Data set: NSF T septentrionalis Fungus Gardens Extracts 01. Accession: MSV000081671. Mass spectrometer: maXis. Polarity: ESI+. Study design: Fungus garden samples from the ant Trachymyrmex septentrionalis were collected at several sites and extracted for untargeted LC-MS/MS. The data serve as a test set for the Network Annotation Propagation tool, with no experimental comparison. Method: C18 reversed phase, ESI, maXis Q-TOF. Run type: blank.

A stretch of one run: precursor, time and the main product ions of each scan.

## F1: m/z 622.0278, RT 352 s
```text
• 313.102 — 0.14
• 333.293 — 0.24
• 351.297 — 0.11
• 352.930 — 0.15
• 378.293 — 0.13
• 386.864 — 0.11
• 403.998 — 0.12
• 440.912 — 0.18
• 444.801 — 0.11
• 444.885 — 0.12
• 463.816 — 0.11
• 464.933 — 0.11
• 471.036 — 0.11
• 503.016 — 0.11
• 542.201 — 0.17
• 543.029 — 0.12
• 557.019 — 0.11
• 622.029 — 1.00
```

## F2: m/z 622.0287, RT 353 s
```text
• 237.885 — 0.10
• 351.298 — 0.11
• 380.173 — 0.17
• 416.954 — 0.12
• 427.870 — 0.12
• 430.980 — 0.12
• 452.652 — 0.14
• 463.941 — 0.09
• 468.131 — 0.08
• 494.804 — 0.10
• 496.773 — 0.09
• 499.274 — 0.14
• 522.082 — 0.12
• 537.031 — 0.18
• 540.002 — 0.41
• 559.075 — 0.09
• 620.115 — 0.09
• 622.028 — 1.00
```

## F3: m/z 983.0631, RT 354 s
```text
• 230.846 — 0.11
• 263.982 — 0.10
• 362.739 — 0.10
• 384.924 — 0.10
• 387.443 — 0.18
• 449.856 — 0.18
• 529.906 — 0.15
• 641.734 — 0.11
• 758.842 — 0.10
• 789.974 — 0.10
• 794.403 — 0.17
• 814.829 — 0.14
• 837.775 — 0.12
• 864.543 — 0.11
• 888.165 — 0.14
• 922.004 — 1.00
• 925.121 — 0.10
• 933.718 — 0.11
```

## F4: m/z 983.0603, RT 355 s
```text
• 298.014 — 0.14
• 320.193 — 0.16
• 325.913 — 0.12
• 359.036 — 0.20
• 360.040 — 0.12
• 381.862 — 0.14
• 382.020 — 0.12
• 480.975 — 0.16
• 631.032 — 0.12
• 659.957 — 0.19
• 735.701 — 0.13
• 797.006 — 0.12
• 822.940 — 0.14
• 903.641 — 0.21
• 922.002 — 1.00
• 923.023 — 0.34
• 934.924 — 0.12
• 944.969 — 0.11
```

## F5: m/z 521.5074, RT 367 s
```text
• 228.996 — 0.37
• 320.251 — 0.59
• 329.128 — 0.43
• 334.986 — 0.47
• 354.685 — 0.35
• 368.972 — 0.40
• 371.160 — 0.49
• 386.474 — 1.00
• 386.983 — 0.74
• 392.278 — 0.52
• 424.471 — 0.98
• 432.482 — 0.44
• 433.093 — 0.44
• 442.475 — 0.77
• 480.497 — 0.43
• 498.483 — 0.48
• 503.330 — 0.37
• 505.085 — 0.38
```

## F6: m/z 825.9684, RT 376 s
```text
• 368.931 — 0.12
• 435.004 — 0.13
• 437.290 — 0.15
• 450.209 — 0.14
• 500.001 — 0.13
• 541.100 — 0.12
• 543.028 — 0.15
• 591.635 — 0.17
• 606.385 — 0.15
• 609.170 — 0.13
• 643.676 — 0.12
• 651.019 — 0.18
• 652.305 — 0.15
• 655.697 — 0.20
• 693.979 — 0.15
• 736.999 — 0.16
• 741.045 — 0.12
• 825.962 — 1.00
```

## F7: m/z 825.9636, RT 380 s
```text
• 248.819 — 0.10
• 315.087 — 0.11
• 337.291 — 0.12
• 376.994 — 0.09
• 413.015 — 0.10
• 419.304 — 0.11
• 492.037 — 0.09
• 498.954 — 0.08
• 517.062 — 0.15
• 543.871 — 0.09
• 553.351 — 0.11
• 578.987 — 0.11
• 665.493 — 0.10
• 714.485 — 0.12
• 738.274 — 0.09
• 766.086 — 0.11
• 804.912 — 0.09
• 825.970 — 1.00
```

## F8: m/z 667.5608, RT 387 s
```text
• 221.189 — 0.22
• 235.201 — 0.20
• 287.968 — 0.23
• 339.295 — 0.45
• 349.282 — 0.22
• 367.296 — 0.23
• 368.276 — 0.77
• 369.304 — 0.21
• 385.305 — 1.00
• 386.310 — 0.49
• 398.348 — 0.20
• 403.319 — 0.63
• 404.323 — 0.58
• 407.246 — 0.19
• 437.103 — 0.19
• 457.785 — 0.20
• 491.280 — 0.19
• 667.556 — 0.80
```

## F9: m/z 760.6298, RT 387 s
```text
• 184.093 — 0.17
• 221.086 — 0.14
• 241.095 — 0.22
• 327.003 — 0.14
• 409.059 — 0.13
• 411.325 — 0.24
• 413.342 — 0.14
• 425.352 — 1.00
• 439.347 — 0.15
• 441.217 — 0.19
• 493.906 — 0.16
• 507.411 — 0.16
• 557.028 — 0.14
• 560.786 — 0.13
• 590.411 — 0.20
• 603.331 — 0.15
• 693.985 — 0.14
• 694.006 — 0.13
```

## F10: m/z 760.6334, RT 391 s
```text
• 184.073 — 0.29
• 186.075 — 0.10
• 193.034 — 0.11
• 299.068 — 0.14
• 408.311 — 0.11
• 425.347 — 1.00
• 426.361 — 0.14
• 430.697 — 0.11
• 449.205 — 0.11
• 456.720 — 0.15
• 461.195 — 0.10
• 582.282 — 0.16
• 591.869 — 0.14
• 595.966 — 0.13
• 600.193 — 0.14
• 659.225 — 0.12
• 724.526 — 0.12
• 760.623 — 0.21
```

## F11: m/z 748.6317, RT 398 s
```text
• 195.014 — 0.16
• 309.295 — 0.11
• 348.313 — 0.09
• 397.325 — 0.10
• 411.332 — 0.93
• 412.341 — 0.35
• 412.391 — 0.12
• 413.265 — 0.09
• 413.346 — 1.00
• 414.358 — 0.39
• 439.358 — 0.40
• 462.105 — 0.12
• 494.925 — 0.13
• 507.239 — 0.09
• 510.410 — 0.09
• 615.138 — 0.11
• 746.621 — 0.18
• 748.637 — 0.19
```

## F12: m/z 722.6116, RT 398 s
```text
• 257.108 — 0.23
• 279.079 — 0.19
• 324.234 — 0.18
• 370.857 — 0.19
• 385.321 — 0.17
• 386.328 — 0.15
• 397.080 — 0.15
• 411.334 — 0.31
• 412.336 — 0.35
• 413.343 — 1.00
• 414.344 — 0.27
• 425.361 — 0.20
• 551.535 — 0.17
• 564.260 — 0.14
• 578.531 — 0.16
• 600.972 — 0.14
• 624.560 — 0.19
• 672.918 — 0.18
```

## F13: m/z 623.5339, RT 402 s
```text
• 241.044 — 0.15
• 277.265 — 0.13
• 323.271 — 0.12
• 349.274 — 0.12
• 351.282 — 0.13
• 369.310 — 0.12
• 370.326 — 0.16
• 371.286 — 0.17
• 371.321 — 0.25
• 385.298 — 0.17
• 388.320 — 0.18
• 413.256 — 0.13
• 490.960 — 0.12
• 501.005 — 0.12
• 526.909 — 0.13
• 558.020 — 0.29
• 568.822 — 0.13
• 622.026 — 1.00
```

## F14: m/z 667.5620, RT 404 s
```text
• 217.197 — 0.10
• 321.295 — 0.11
• 331.277 — 0.11
• 349.283 — 0.22
• 350.285 — 0.14
• 367.294 — 0.39
• 368.280 — 0.47
• 385.308 — 1.00
• 386.299 — 0.26
• 395.332 — 0.11
• 403.319 — 0.58
• 404.315 — 0.23
• 405.330 — 0.09
• 411.320 — 0.12
• 423.318 — 0.09
• 524.471 — 0.09
• 632.537 — 0.11
• 667.557 — 0.58
```

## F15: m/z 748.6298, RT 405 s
```text
• 195.006 — 0.15
• 317.013 — 0.10
• 342.675 — 0.14
• 411.332 — 0.78
• 412.340 — 0.16
• 412.364 — 0.11
• 413.350 — 1.00
• 414.348 — 0.10
• 425.346 — 0.35
• 426.343 — 0.11
• 439.361 — 0.13
• 445.867 — 0.10
• 493.298 — 0.12
• 545.562 — 0.10
• 551.508 — 0.09
• 575.500 — 0.11
• 711.531 — 0.17
• 748.623 — 0.11
```

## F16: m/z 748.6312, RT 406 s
```text
• 227.184 — 0.11
• 286.137 — 0.10
• 381.310 — 0.12
• 394.304 — 0.12
• 396.323 — 0.15
• 408.318 — 0.11
• 411.333 — 0.47
• 412.334 — 0.53
• 413.346 — 1.00
• 414.351 — 0.22
• 425.347 — 0.26
• 439.372 — 0.38
• 440.373 — 0.14
• 441.365 — 0.13
• 453.375 — 0.13
• 642.127 — 0.13
• 668.190 — 0.10
• 714.397 — 0.09
```

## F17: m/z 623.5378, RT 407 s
```text
• 179.114 — 0.10
• 223.075 — 0.11
• 250.252 — 0.12
• 294.988 — 0.10
• 324.249 — 0.18
• 325.284 — 0.20
• 342.275 — 0.18
• 351.307 — 0.13
• 355.291 — 0.12
• 366.863 — 0.10
• 370.309 — 0.16
• 371.299 — 0.10
• 395.099 — 0.09
• 420.310 — 0.11
• 427.836 — 0.10
• 469.270 — 0.10
• 558.012 — 0.12
• 622.031 — 1.00
```

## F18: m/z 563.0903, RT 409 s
```text
• 207.034 — 0.08
• 220.097 — 0.09
• 227.030 — 0.08
• 229.950 — 0.09
• 268.994 — 0.11
• 270.974 — 0.12
• 286.999 — 0.07
• 302.060 — 0.08
• 359.026 — 0.08
• 361.020 — 0.08
• 409.191 — 0.09
• 457.813 — 0.08
• 481.170 — 0.08
• 525.164 — 0.08
• 528.266 — 0.07
• 529.102 — 0.09
• 545.085 — 0.07
• 563.088 — 1.00
```

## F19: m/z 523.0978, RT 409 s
```text
• 195.066 — 0.15
• 207.035 — 0.26
• 225.041 — 0.17
• 237.963 — 0.22
• 285.014 — 0.16
• 288.817 — 0.15
• 344.974 — 0.28
• 346.992 — 0.24
• 385.954 — 0.23
• 400.988 — 1.00
• 401.999 — 0.41
• 415.035 — 0.17
• 418.997 — 0.82
• 419.998 — 0.41
• 420.999 — 0.17
• 422.998 — 0.23
• 424.969 — 0.16
• 453.954 — 0.20
```

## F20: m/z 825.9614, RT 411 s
```text
• 240.243 — 0.17
• 353.260 — 0.17
• 376.905 — 0.08
• 429.994 — 0.10
• 523.149 — 0.15
• 534.720 — 0.12
• 535.465 — 0.09
• 569.367 — 0.09
• 599.006 — 0.13
• 694.522 — 0.08
• 710.274 — 0.09
• 723.913 — 0.09
• 762.427 — 0.09
• 786.592 — 0.11
• 790.416 — 0.09
• 822.034 — 0.11
• 823.000 — 0.09
• 825.965 — 1.00
```

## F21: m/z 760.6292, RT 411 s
```text
• 184.074 — 0.36
• 263.230 — 0.10
• 269.157 — 0.09
• 365.321 — 0.12
• 376.986 — 0.16
• 394.911 — 0.12
• 408.324 — 0.11
• 409.365 — 0.10
• 425.346 — 1.00
• 426.352 — 0.40
• 453.150 — 0.11
• 543.025 — 0.10
• 574.814 — 0.08
• 603.018 — 0.08
• 616.524 — 0.10
• 631.861 — 0.12
• 740.566 — 0.08
• 760.629 — 0.21
```

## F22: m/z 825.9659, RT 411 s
```text
• 330.979 — 0.11
• 466.999 — 0.11
• 507.893 — 0.14
• 559.272 — 0.11
• 602.783 — 0.12
• 613.288 — 0.13
• 622.980 — 0.13
• 705.108 — 0.14
• 705.499 — 0.13
• 732.050 — 0.16
• 732.536 — 0.11
• 739.549 — 0.13
• 741.026 — 0.11
• 764.455 — 0.16
• 769.358 — 0.13
• 805.024 — 0.12
• 822.011 — 0.15
• 825.965 — 1.00
```

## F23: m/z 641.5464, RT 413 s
```text
• 184.119 — 0.17
• 332.291 — 0.20
• 339.290 — 0.21
• 349.284 — 0.42
• 350.264 — 0.51
• 350.296 — 0.23
• 366.269 — 0.25
• 367.295 — 0.59
• 368.267 — 0.16
• 369.276 — 0.17
• 371.326 — 0.22
• 385.304 — 1.00
• 386.294 — 0.31
• 403.317 — 0.97
• 604.533 — 0.21
• 623.545 — 0.21
• 639.527 — 0.29
• 641.539 — 0.57
```

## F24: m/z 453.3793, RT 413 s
```text
• 175.127 — 0.16
• 232.171 — 0.07
• 272.084 — 0.10
• 286.107 — 0.08
• 347.204 — 0.09
• 350.328 — 0.07
• 351.358 — 0.11
• 368.397 — 0.09
• 374.277 — 0.08
• 382.930 — 0.07
• 390.341 — 0.07
• 393.343 — 0.08
• 394.332 — 0.32
• 396.323 — 0.07
• 417.141 — 0.10
• 419.333 — 0.09
• 436.353 — 0.10
• 453.383 — 1.00
```

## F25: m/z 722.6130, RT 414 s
```text
• 185.131 — 0.12
• 188.953 — 0.09
• 191.180 — 0.11
• 195.003 — 0.14
• 299.254 — 0.16
• 354.298 — 0.10
• 356.052 — 0.09
• 360.935 — 0.10
• 385.321 — 0.14
• 386.319 — 0.09
• 399.330 — 0.09
• 411.338 — 0.18
• 413.347 — 1.00
• 414.345 — 0.18
• 425.348 — 0.11
• 551.502 — 0.30
• 562.496 — 0.12
• 566.576 — 0.09
```

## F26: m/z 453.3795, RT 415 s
```text
• 175.120 — 0.11
• 227.071 — 0.07
• 272.135 — 0.10
• 319.212 — 0.07
• 343.206 — 0.06
• 350.342 — 0.17
• 361.203 — 0.07
• 377.265 — 0.09
• 392.361 — 0.09
• 393.332 — 0.06
• 394.337 — 0.16
• 395.328 — 0.12
• 399.903 — 0.07
• 435.134 — 0.08
• 435.364 — 0.12
• 436.352 — 0.22
• 437.358 — 0.14
• 453.377 — 1.00
```

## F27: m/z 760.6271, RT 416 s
```text
• 184.074 — 0.66
• 195.001 — 0.07
• 299.272 — 0.07
• 315.969 — 0.08
• 335.308 — 0.07
• 348.249 — 0.07
• 408.315 — 0.08
• 411.338 — 0.09
• 425.346 — 1.00
• 426.349 — 0.35
• 427.369 — 0.07
• 436.663 — 0.07
• 498.861 — 0.10
• 519.878 — 0.07
• 663.495 — 0.08
• 693.979 — 0.07
• 714.950 — 0.08
• 760.623 — 0.09
```

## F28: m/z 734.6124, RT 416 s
```text
• 268.141 — 0.26
• 291.942 — 0.17
• 295.964 — 0.18
• 308.019 — 0.19
• 333.248 — 0.20
• 355.288 — 0.19
• 399.327 — 0.40
• 411.336 — 0.67
• 413.351 — 0.81
• 425.349 — 1.00
• 426.361 — 0.26
• 427.356 — 0.21
• 484.575 — 0.22
• 530.967 — 0.17
• 594.597 — 0.16
• 595.976 — 0.27
• 665.219 — 0.16
• 734.622 — 0.35
```

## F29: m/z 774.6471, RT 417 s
```text
• 194.998 — 0.10
• 263.173 — 0.10
• 310.793 — 0.10
• 332.206 — 0.13
• 411.338 — 0.10
• 420.099 — 0.13
• 425.350 — 0.27
• 439.364 — 1.00
• 440.355 — 0.17
• 441.371 — 0.13
• 480.700 — 0.10
• 489.875 — 0.14
• 534.832 — 0.12
• 561.992 — 0.14
• 576.541 — 0.12
• 629.030 — 0.11
• 678.615 — 0.11
• 693.984 — 0.23
```

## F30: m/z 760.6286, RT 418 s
```text
• 184.071 — 0.42
• 247.064 — 0.08
• 314.163 — 0.08
• 409.341 — 0.15
• 410.315 — 0.08
• 411.337 — 0.08
• 413.344 — 0.16
• 425.350 — 1.00
• 426.353 — 0.52
• 428.835 — 0.08
• 439.374 — 0.09
• 471.143 — 0.10
• 514.918 — 0.07
• 521.645 — 0.09
• 579.908 — 0.10
• 686.330 — 0.09
• 725.556 — 0.07
• 760.624 — 0.29
```

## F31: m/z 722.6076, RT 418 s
```text
• 309.297 — 0.08
• 327.307 — 0.08
• 345.064 — 0.07
• 386.324 — 0.10
• 397.316 — 0.10
• 399.323 — 0.07
• 411.335 — 0.32
• 413.346 — 1.00
• 414.355 — 0.13
• 415.356 — 0.11
• 441.149 — 0.08
• 494.313 — 0.10
• 507.070 — 0.07
• 533.208 — 0.07
• 551.514 — 0.09
• 552.533 — 0.10
• 575.040 — 0.07
• 686.558 — 0.15
```

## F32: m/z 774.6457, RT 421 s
```text
• 379.109 — 0.12
• 411.159 — 0.11
• 425.346 — 0.23
• 439.366 — 1.00
• 440.409 — 0.12
• 448.817 — 0.12
• 481.127 — 0.12
• 535.457 — 0.11
• 575.495 — 0.23
• 637.507 — 0.11
• 681.005 — 0.13
• 694.003 — 0.12
• 694.169 — 0.14
• 712.526 — 0.16
• 723.646 — 0.14
• 765.449 — 0.13
• 770.606 — 0.15
• 772.641 — 0.13
```

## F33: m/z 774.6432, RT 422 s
```text
• 269.980 — 0.10
• 370.856 — 0.09
• 380.311 — 0.10
• 383.828 — 0.09
• 439.366 — 1.00
• 440.361 — 0.22
• 441.385 — 0.13
• 447.196 — 0.10
• 512.063 — 0.12
• 525.477 — 0.10
• 537.628 — 0.11
• 552.164 — 0.09
• 579.299 — 0.11
• 694.014 — 0.21
• 699.864 — 0.15
• 712.524 — 0.12
• 717.422 — 0.10
• 774.645 — 0.14
```

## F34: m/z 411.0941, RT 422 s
```text
• 208.035 — 0.14
• 210.041 — 0.14
• 211.002 — 0.17
• 212.009 — 0.22
• 226.044 — 0.23
• 227.037 — 0.65
• 228.042 — 0.75
• 265.023 — 0.17
• 268.024 — 0.20
• 281.068 — 0.15
• 283.049 — 0.17
• 284.040 — 0.19
• 285.019 — 0.17
• 296.329 — 0.15
• 301.060 — 0.57
• 303.054 — 0.15
• 313.269 — 0.16
• 411.093 — 1.00
```

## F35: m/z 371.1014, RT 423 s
```text
• 199.159 — 0.12
• 227.032 — 0.14
• 239.095 — 0.10
• 252.941 — 0.12
• 268.981 — 0.25
• 269.985 — 0.13
• 278.975 — 0.10
• 282.055 — 0.09
• 283.026 — 0.16
• 284.187 — 0.10
• 285.008 — 1.00
• 287.003 — 0.12
• 299.061 — 0.19
• 301.056 — 0.12
• 303.031 — 0.13
• 306.251 — 0.15
• 360.285 — 0.14
• 368.387 — 0.15
```

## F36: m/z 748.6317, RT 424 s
```text
• 195.001 — 0.14
• 290.078 — 0.07
• 394.309 — 0.08
• 411.331 — 0.98
• 412.333 — 0.18
• 413.348 — 1.00
• 414.361 — 0.36
• 425.347 — 0.30
• 426.356 — 0.09
• 439.365 — 0.86
• 440.360 — 0.10
• 540.785 — 0.08
• 543.652 — 0.07
• 573.971 — 0.07
• 578.219 — 0.07
• 578.525 — 0.07
• 711.525 — 0.09
• 746.615 — 0.11
```

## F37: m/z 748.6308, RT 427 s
```text
• 195.005 — 0.15
• 347.106 — 0.07
• 374.728 — 0.05
• 411.335 — 0.94
• 412.336 — 0.34
• 413.349 — 1.00
• 414.350 — 0.36
• 425.343 — 0.34
• 425.385 — 0.05
• 426.351 — 0.07
• 439.364 — 0.68
• 440.366 — 0.15
• 441.378 — 0.06
• 551.487 — 0.06
• 654.835 — 0.06
• 711.514 — 0.20
• 746.609 — 0.09
• 748.630 — 0.20
```

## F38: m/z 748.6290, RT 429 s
```text
• 364.977 — 0.06
• 394.315 — 0.07
• 397.135 — 0.06
• 411.331 — 0.64
• 412.340 — 0.22
• 413.347 — 1.00
• 414.348 — 0.13
• 415.354 — 0.07
• 423.341 — 0.06
• 425.344 — 0.19
• 439.362 — 0.43
• 440.367 — 0.18
• 466.709 — 0.08
• 711.524 — 0.13
• 712.512 — 0.08
• 713.551 — 0.14
• 746.648 — 0.06
• 748.630 — 0.17
```

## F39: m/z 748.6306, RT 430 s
```text
• 175.116 — 0.06
• 194.999 — 0.09
• 263.085 — 0.05
• 346.244 — 0.05
• 411.336 — 0.78
• 412.331 — 0.21
• 413.348 — 1.00
• 414.351 — 0.28
• 425.343 — 0.15
• 426.347 — 0.07
• 439.363 — 0.54
• 440.368 — 0.09
• 441.366 — 0.11
• 481.395 — 0.04
• 499.310 — 0.05
• 671.795 — 0.05
• 746.599 — 0.07
• 746.653 — 0.07
```

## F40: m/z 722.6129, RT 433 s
```text
• 184.079 — 0.11
• 309.292 — 0.10
• 368.309 — 0.13
• 382.908 — 0.10
• 385.318 — 0.29
• 396.320 — 0.10
• 397.310 — 0.17
• 411.334 — 0.20
• 413.350 — 1.00
• 413.500 — 0.10
• 414.351 — 0.33
• 551.504 — 0.14
• 552.520 — 0.09
• 683.499 — 0.10
• 685.499 — 0.17
• 686.523 — 0.09
• 690.333 — 0.11
• 696.920 — 0.11
```

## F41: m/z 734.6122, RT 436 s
```text
• 330.824 — 0.06
• 372.236 — 0.06
• 397.314 — 0.12
• 399.331 — 0.19
• 400.332 — 0.08
• 411.333 — 0.62
• 412.331 — 0.20
• 413.347 — 0.49
• 425.347 — 1.00
• 426.349 — 0.22
• 427.353 — 0.07
• 428.237 — 0.08
• 428.352 — 0.07
• 433.233 — 0.09
• 439.366 — 0.08
• 440.355 — 0.07
• 575.499 — 0.10
• 734.602 — 0.09
```

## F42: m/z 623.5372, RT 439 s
```text
• 237.222 — 0.36
• 305.250 — 0.12
• 324.257 — 0.11
• 333.290 — 0.29
• 338.289 — 0.15
• 351.305 — 0.30
• 352.321 — 0.16
• 367.306 — 0.12
• 369.314 — 0.40
• 371.326 — 0.22
• 387.313 — 0.11
• 388.328 — 0.14
• 416.273 — 0.14
• 462.194 — 0.14
• 482.733 — 0.12
• 540.012 — 0.25
• 621.353 — 0.17
• 622.035 — 1.00
```

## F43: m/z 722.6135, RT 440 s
```text
• 175.127 — 0.05
• 268.230 — 0.06
• 299.244 — 0.06
• 309.299 — 0.05
• 313.264 — 0.05
• 327.285 — 0.08
• 385.308 — 0.10
• 411.351 — 0.08
• 412.332 — 0.10
• 413.349 — 1.00
• 414.350 — 0.25
• 425.356 — 0.05
• 512.752 — 0.05
• 551.515 — 0.10
• 577.530 — 0.08
• 677.526 — 0.06
• 683.500 — 0.07
• 685.512 — 0.13
```

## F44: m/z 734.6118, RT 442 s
```text
• 174.975 — 0.08
• 175.118 — 0.08
• 366.300 — 0.09
• 397.322 — 0.09
• 399.333 — 0.21
• 400.337 — 0.17
• 411.331 — 0.58
• 413.350 — 0.33
• 425.350 — 1.00
• 426.349 — 0.47
• 427.377 — 0.15
• 439.368 — 0.09
• 501.152 — 0.09
• 595.211 — 0.09
• 657.114 — 0.08
• 675.363 — 0.08
• 697.528 — 0.10
• 734.603 — 0.14
```

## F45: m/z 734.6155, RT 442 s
```text
• 198.123 — 0.07
• 222.185 — 0.08
• 256.309 — 0.06
• 304.976 — 0.05
• 363.243 — 0.07
• 394.301 — 0.07
• 399.334 — 0.12
• 410.349 — 0.05
• 411.335 — 0.43
• 412.334 — 0.09
• 413.347 — 0.29
• 425.348 — 1.00
• 426.349 — 0.43
• 427.353 — 0.07
• 546.288 — 0.05
• 696.365 — 0.06
• 697.511 — 0.11
• 734.618 — 0.12
```

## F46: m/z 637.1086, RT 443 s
```text
• 222.224 — 0.09
• 225.053 — 0.09
• 268.987 — 0.12
• 303.014 — 0.07
• 339.308 — 0.09
• 349.292 — 0.16
• 350.288 — 0.10
• 355.061 — 0.09
• 360.030 — 0.10
• 361.020 — 0.09
• 368.274 — 0.11
• 385.308 — 0.23
• 386.303 — 0.08
• 397.327 — 0.07
• 416.042 — 0.09
• 521.041 — 0.07
• 623.529 — 0.10
• 637.108 — 1.00
```

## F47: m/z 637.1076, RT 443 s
```text
• 219.226 — 0.05
• 228.172 — 0.05
• 293.300 — 0.05
• 322.248 — 0.06
• 322.286 — 0.06
• 333.281 — 0.06
• 349.284 — 0.09
• 357.276 — 0.17
• 359.041 — 0.05
• 367.297 — 0.10
• 368.288 — 0.09
• 369.310 — 0.05
• 383.285 — 0.09
• 385.303 — 0.28
• 397.340 — 0.06
• 403.314 — 0.19
• 424.237 — 0.07
• 637.109 — 1.00
```

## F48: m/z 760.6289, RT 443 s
```text
• 184.074 — 0.27
• 195.004 — 0.04
• 263.236 — 0.03
• 288.865 — 0.04
• 340.226 — 0.03
• 340.871 — 0.03
• 408.324 — 0.03
• 411.331 — 0.15
• 412.340 — 0.04
• 413.352 — 0.04
• 425.347 — 1.00
• 426.351 — 0.26
• 427.359 — 0.04
• 439.363 — 0.14
• 614.820 — 0.04
• 711.963 — 0.03
• 758.563 — 0.04
• 760.621 — 0.17
```

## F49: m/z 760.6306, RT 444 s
```text
• 184.074 — 0.15
• 185.081 — 0.03
• 210.967 — 0.02
• 218.122 — 0.02
• 335.309 — 0.03
• 367.300 — 0.03
• 407.325 — 0.03
• 408.308 — 0.04
• 411.333 — 0.07
• 425.348 — 1.00
• 426.350 — 0.29
• 427.353 — 0.07
• 430.218 — 0.02
• 439.368 — 0.10
• 440.374 — 0.04
• 592.270 — 0.03
• 741.582 — 0.02
• 760.627 — 0.10
```

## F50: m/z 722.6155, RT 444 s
```text
• 198.069 — 0.06
• 258.172 — 0.06
• 364.292 — 0.05
• 382.306 — 0.05
• 396.319 — 0.08
• 397.322 — 0.17
• 399.347 — 0.06
• 411.330 — 0.13
• 413.349 — 1.00
• 414.351 — 0.13
• 415.357 — 0.08
• 493.743 — 0.05
• 574.729 — 0.06
• 575.055 — 0.06
• 578.505 — 0.06
• 622.260 — 0.05
• 685.518 — 0.07
• 722.620 — 0.09
```

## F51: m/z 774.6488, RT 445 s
```text
• 195.010 — 0.08
• 244.955 — 0.06
• 376.314 — 0.06
• 377.788 — 0.06
• 425.359 — 0.07
• 426.345 — 0.05
• 432.905 — 0.05
• 439.363 — 1.00
• 440.367 — 0.22
• 441.332 — 0.06
• 447.173 — 0.05
• 493.292 — 0.05
• 636.513 — 0.06
• 656.008 — 0.07
• 688.389 — 0.07
• 725.913 — 0.06
• 755.598 — 0.05
• 774.640 — 0.16
```

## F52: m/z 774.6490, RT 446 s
```text
• 215.100 — 0.07
• 352.297 — 0.04
• 421.342 — 0.04
• 422.346 — 0.05
• 425.364 — 0.05
• 426.360 — 0.04
• 439.365 — 1.00
• 440.366 — 0.36
• 440.401 — 0.11
• 456.143 — 0.05
• 474.770 — 0.08
• 481.710 — 0.04
• 523.468 — 0.04
• 602.163 — 0.04
• 623.423 — 0.04
• 693.983 — 0.17
• 740.053 — 0.04
• 774.647 — 0.14
```

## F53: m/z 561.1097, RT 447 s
```text
• 208.031 — 0.06
• 228.014 — 0.06
• 267.995 — 0.05
• 269.002 — 0.06
• 283.050 — 0.12
• 286.011 — 0.08
• 300.064 — 0.12
• 301.078 — 0.09
• 302.060 — 0.08
• 303.064 — 0.05
• 312.958 — 0.06
• 357.073 — 0.04
• 358.076 — 0.09
• 359.070 — 0.08
• 368.687 — 0.06
• 381.846 — 0.06
• 394.311 — 0.05
• 561.110 — 1.00
```

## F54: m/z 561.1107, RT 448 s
```text
• 225.070 — 0.16
• 227.033 — 0.09
• 230.937 — 0.10
• 283.061 — 0.08
• 286.012 — 0.08
• 294.201 — 0.10
• 299.060 — 0.20
• 300.068 — 0.09
• 302.894 — 0.11
• 326.935 — 0.08
• 328.966 — 0.11
• 356.062 — 0.17
• 357.066 — 0.09
• 358.082 — 0.09
• 465.168 — 0.11
• 472.180 — 0.09
• 559.009 — 0.09
• 561.108 — 1.00
```

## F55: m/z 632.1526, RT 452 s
```text
• 223.065 — 0.27
• 225.047 — 0.26
• 228.040 — 0.19
• 267.001 — 0.29
• 285.007 — 0.43
• 299.062 — 0.60
• 326.969 — 0.23
• 341.016 — 0.72
• 343.021 — 0.26
• 343.991 — 0.21
• 345.973 — 0.21
• 355.071 — 0.90
• 356.063 — 0.35
• 357.055 — 0.20
• 357.071 — 0.22
• 359.026 — 1.00
• 360.037 — 0.40
• 415.038 — 0.48
```

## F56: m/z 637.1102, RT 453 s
```text
• 235.210 — 0.04
• 285.019 — 0.04
• 299.068 — 0.06
• 337.290 — 0.04
• 339.264 — 0.03
• 339.292 — 0.04
• 349.280 — 0.06
• 355.289 — 0.06
• 357.073 — 0.05
• 357.276 — 0.05
• 361.024 — 0.04
• 369.312 — 0.09
• 383.292 — 0.03
• 385.308 — 0.08
• 419.026 — 0.04
• 440.283 — 0.04
• 619.102 — 0.03
• 637.109 — 1.00
```

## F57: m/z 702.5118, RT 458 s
```text
• 205.198 — 0.15
• 272.152 — 0.13
• 297.169 — 0.16
• 309.185 — 0.14
• 355.099 — 0.14
• 407.313 — 0.12
• 450.322 — 0.11
• 528.912 — 0.14
• 536.482 — 0.16
• 561.484 — 1.00
• 562.492 — 0.22
• 580.908 — 0.12
• 597.035 — 0.14
• 608.970 — 0.14
• 642.139 — 0.12
• 667.502 — 0.12
• 700.059 — 0.17
• 700.629 — 0.17
```

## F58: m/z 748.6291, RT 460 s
```text
• 195.001 — 0.03
• 282.284 — 0.02
• 411.332 — 0.33
• 412.338 — 0.10
• 413.348 — 1.00
• 414.352 — 0.17
• 415.357 — 0.06
• 425.347 — 0.27
• 426.354 — 0.03
• 439.362 — 0.28
• 440.370 — 0.08
• 440.425 — 0.02
• 685.495 — 0.03
• 711.529 — 0.14
• 712.539 — 0.08
• 713.536 — 0.03
• 746.611 — 0.04
• 748.633 — 0.09
```

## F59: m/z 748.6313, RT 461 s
```text
• 195.002 — 0.03
• 312.290 — 0.03
• 395.329 — 0.07
• 397.319 — 0.03
• 411.332 — 0.59
• 412.335 — 0.07
• 413.348 — 1.00
• 414.350 — 0.23
• 425.350 — 0.25
• 426.350 — 0.10
• 439.365 — 0.50
• 440.367 — 0.11
• 441.367 — 0.04
• 455.237 — 0.04
• 711.518 — 0.12
• 712.533 — 0.12
• 746.606 — 0.04
• 748.624 — 0.13
```

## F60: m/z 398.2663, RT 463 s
```text
• 183.062 — 0.13
• 314.200 — 0.12
• 337.216 — 0.06
• 341.027 — 0.06
• 380.319 — 0.10
• 395.430 — 0.06
• 396.359 — 0.07
• 396.447 — 0.04
• 398.268 — 1.00
```
